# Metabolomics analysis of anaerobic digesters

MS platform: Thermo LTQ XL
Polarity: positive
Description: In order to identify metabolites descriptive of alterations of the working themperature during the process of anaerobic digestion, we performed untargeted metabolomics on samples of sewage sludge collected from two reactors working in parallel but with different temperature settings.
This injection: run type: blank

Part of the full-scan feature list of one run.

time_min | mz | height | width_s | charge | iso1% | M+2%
0.06 | 268.096 | 7.5e3 | 5 | - | - | -
0.09 | 164.110 | 2.3e5 | 38 | - | - | -
0.14 | 60.044 | 3.1e5 | 3 | - | - | -
0.17 | 60.044 | 3.8e5 | 4 | - | - | -
0.22 | 325.072 | 1.5e4 | 8 | - | - | -
0.22 | 286.123 | 1.1e4 | 6 | - | - | -
0.23 | 286.107 | 1.2e4 | 15 | - | - | -
0.25 | 165.113 | 8.7e3 | 7 | - | - | -
0.25 | 120.966 | 8.0e3 | 7 | - | - | -
0.27 | 60.044 | 3.9e5 | 12 | - | - | -
0.27 | 325.073 | 1.5e4 | 24 | - | - | -
0.28 | 124.087 | 7.8e3 | 11 | - | - | -
0.33 | 65.019 | 8.4e3 | 14 | - | - | -
0.35 | 83.060 | 2.0e4 | 15 | - | - | -
0.35 | 328.321 | 6.3e3 | 17 | - | - | -
0.35 | 408.368 | 5.5e3 | 17 | - | - | -
0.36 | 104.992 | 1.8e4 | 15 | - | - | -
0.36 | 80.948 | 5.5e3 | 8 | - | - | -
0.36 | 200.023 | 5.2e3 | 13 | - | - | -
0.38 | 166.106 | 5.4e3 | 28 | - | - | -
0.39 | 286.107 | 1.2e4 | 20 | - | - | -
0.39 | 165.113 | 9.1e3 | 15 | - | - | -
0.41 | 60.044 | 3.9e5 | 3 | - | - | -
0.41 | 168.122 | 6.2e3 | 22 | - | - | -
0.41 | 439.382 | 5.1e3 | 39 | - | - | -
0.44 | 79.029 | 5.3e3 | 6 | - | - | -
0.45 | 371.298 | 7.8e3 | 30 | - | - | -
0.47 | 268.097 | 1.3e4 | 14 | - | - | -
0.47 | 112.050 | 5.5e3 | 11 | - | - | -
0.49 | 288.117 | 1.1e4 | 36 | - | - | -
0.52 | 69.044 | 5.8e3 | 16 | - | - | -
0.53 | 286.098 | 5.3e3 | 35 | - | - | -
0.55 | 427.378 | 3.4e4 | 7 | 1 | 26 | -
0.55 | 371.101 | 1.6e4 | 6 | - | - | -
0.55 | 165.113 | 1.1e4 | 21 | - | - | -
0.55 | 80.993 | 1.1e4 | 20 | - | - | -
0.55 | 286.122 | 9.3e3 | 11 | - | - | -
0.56 | 463.130 | 1.1e4 | 4 | - | - | -
0.56 | 445.119 | 5.4e3 | 4 | - | - | -
0.58 | 83.060 | 2.4e4 | 26 | - | - | -
